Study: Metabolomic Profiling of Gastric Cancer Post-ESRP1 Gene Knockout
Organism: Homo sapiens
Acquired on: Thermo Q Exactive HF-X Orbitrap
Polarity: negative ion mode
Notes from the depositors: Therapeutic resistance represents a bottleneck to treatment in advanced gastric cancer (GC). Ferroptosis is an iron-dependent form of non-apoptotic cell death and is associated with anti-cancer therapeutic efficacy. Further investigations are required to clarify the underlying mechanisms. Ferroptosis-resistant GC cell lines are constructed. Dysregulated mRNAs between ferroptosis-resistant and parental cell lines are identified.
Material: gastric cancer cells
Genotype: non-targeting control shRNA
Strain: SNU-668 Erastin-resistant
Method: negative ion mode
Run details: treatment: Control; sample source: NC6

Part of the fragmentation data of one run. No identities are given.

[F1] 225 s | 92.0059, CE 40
74.342: 100

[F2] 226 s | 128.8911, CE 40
51.462: 2 | 53.679: 3 | 88.040: 5 |
102.987: 9 | 128.891: 100

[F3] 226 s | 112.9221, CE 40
60.333: 23 | 64.675: 19 | 70.843: 20 |
112.922: 100

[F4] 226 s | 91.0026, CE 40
80.147: 98 | 82.675: 100

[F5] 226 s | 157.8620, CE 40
61.987: 19 | 70.998: 11 | 86.993: 19 |
102.988: 30 | 114.988: 20 | 125.872: 7 |
130.983: 100 | 131.984: 7 | 157.863: 10

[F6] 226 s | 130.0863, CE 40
88.039: 9 | 102.988: 43 | 130.086: 100

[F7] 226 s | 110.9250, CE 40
54.056: 16 | 54.763: 13 | 57.326: 14 |
58.111: 15 | 110.925: 100

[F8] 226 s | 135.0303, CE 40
90.997: 5 | 92.024: 68 | 99.925: 11 |
127.881: 5 | 135.030: 100

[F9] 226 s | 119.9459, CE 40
61.987: 100 | 71.059: 9 | 76.964: 14 |
92.959: 71 | 94.029: 15

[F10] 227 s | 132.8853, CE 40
92.024: 44 | 107.035: 6 | 115.919: 7 |
132.885: 100

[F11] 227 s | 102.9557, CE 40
59.836: 49 | 61.879: 49 | 74.992: 50 |
92.959: 100

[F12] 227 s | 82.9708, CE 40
51.211: 87 | 79.236: 100

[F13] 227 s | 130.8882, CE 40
97.947: 2 | 102.987: 13 | 115.920: 2 |
130.888: 100

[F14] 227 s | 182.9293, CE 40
61.987: 100 | 146.969: 6 | 182.929: 43

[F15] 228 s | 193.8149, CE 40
158.846: 9 | 160.841: 100 | 193.816: 4

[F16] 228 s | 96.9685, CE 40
78.958: 100 | 79.956: 8 | 80.103: 3

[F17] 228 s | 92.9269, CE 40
60.939: 6 | 92.927: 100

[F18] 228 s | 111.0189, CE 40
67.764: 15 | 111.019: 100

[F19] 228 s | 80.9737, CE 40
52.502: 100 | 68.513: 98

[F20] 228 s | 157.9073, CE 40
61.987: 20 | 70.998: 11 | 86.993: 18 |
102.988: 33 | 114.988: 19 | 125.872: 7 |
130.983: 100 | 131.984: 8 | 157.907: 17

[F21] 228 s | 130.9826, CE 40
102.988: 100 | 103.001: 19 | 103.989: 23 |
115.921: 17 | 124.868: 17

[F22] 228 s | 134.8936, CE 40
92.024: 47 | 99.925: 6 | 121.887: 3 |
134.894: 100

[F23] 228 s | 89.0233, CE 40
71.013: 3 | 87.008: 2 | 89.023: 100

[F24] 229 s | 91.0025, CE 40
68.316: 96 | 74.647: 100 | 83.466: 95

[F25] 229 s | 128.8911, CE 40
88.039: 3 | 102.988: 4 | 128.891: 100

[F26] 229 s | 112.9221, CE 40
77.375: 13 | 102.987: 20 | 107.957: 14 |
112.922: 100

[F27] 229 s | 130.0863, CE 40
102.988: 36 | 113.911: 6 | 130.086: 100

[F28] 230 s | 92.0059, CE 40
74.184: 100

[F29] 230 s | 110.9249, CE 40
110.925: 100 | 111.019: 89

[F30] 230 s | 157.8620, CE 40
61.987: 20 | 70.998: 10 | 86.993: 20 |
102.988: 31 | 114.988: 16 | 125.872: 6 |
130.983: 100 | 131.984: 5 | 157.862: 11

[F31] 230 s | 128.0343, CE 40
63.785: 13 | 79.843: 13 | 128.034: 100

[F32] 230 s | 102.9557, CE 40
60.535: 78 | 71.670: 86 | 79.729: 82 |
99.473: 100

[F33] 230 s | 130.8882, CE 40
85.065: 3 | 102.987: 12 | 103.988: 3 |
115.919: 4 | 130.888: 100

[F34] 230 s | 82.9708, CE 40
50.381: 87 | 58.143: 89 | 59.301: 79 |
59.866: 85 | 61.212: 91 | 61.448: 70 |
64.146: 78 | 67.075: 70 | 67.815: 72 |
69.522: 79 | 69.629: 100 | 70.990: 83 |
73.104: 85 | 74.618: 74 | 76.474: 99 |
76.827: 82 | 79.541: 83 | 80.151: 89

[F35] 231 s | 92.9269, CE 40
92.927: 100

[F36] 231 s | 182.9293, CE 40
61.987: 100 | 94.916: 3 | 146.969: 7 |
182.929: 52

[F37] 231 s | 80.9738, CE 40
52.059: 92 | 53.060: 94 | 53.915: 100 |
60.918: 95

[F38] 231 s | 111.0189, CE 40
110.925: 100 | 111.019: 67

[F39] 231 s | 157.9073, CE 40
61.987: 21 | 70.998: 10 | 86.993: 20 |
102.988: 32 | 114.988: 19 | 125.872: 5 |
130.983: 100 | 131.984: 7 | 157.907: 17

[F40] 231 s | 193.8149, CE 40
158.846: 10 | 160.841: 100 | 193.815: 5

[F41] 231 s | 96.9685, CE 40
50.929: 3 | 57.011: 3 | 78.958: 100 |
79.956: 8

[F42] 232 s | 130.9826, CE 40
97.862: 25 | 102.988: 100 | 115.919: 38

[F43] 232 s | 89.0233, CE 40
71.013: 3 | 87.008: 2 | 89.023: 100

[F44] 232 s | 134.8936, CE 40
78.918: 3 | 92.024: 41 | 99.925: 3 |
125.081: 3 | 134.894: 100

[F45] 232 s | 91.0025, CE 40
91.027: 100

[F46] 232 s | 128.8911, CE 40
88.039: 3 | 102.987: 7 | 128.891: 100

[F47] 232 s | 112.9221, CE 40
57.433: 15 | 102.589: 15 | 102.988: 27 |
112.922: 100

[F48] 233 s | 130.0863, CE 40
58.961: 7 | 102.988: 38 | 130.086: 100

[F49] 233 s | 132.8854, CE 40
92.024: 35 | 115.918: 8 | 128.899: 6 |
132.885: 100

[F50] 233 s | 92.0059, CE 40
84.682: 100

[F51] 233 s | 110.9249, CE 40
110.925: 90 | 111.004: 14 | 111.019: 100
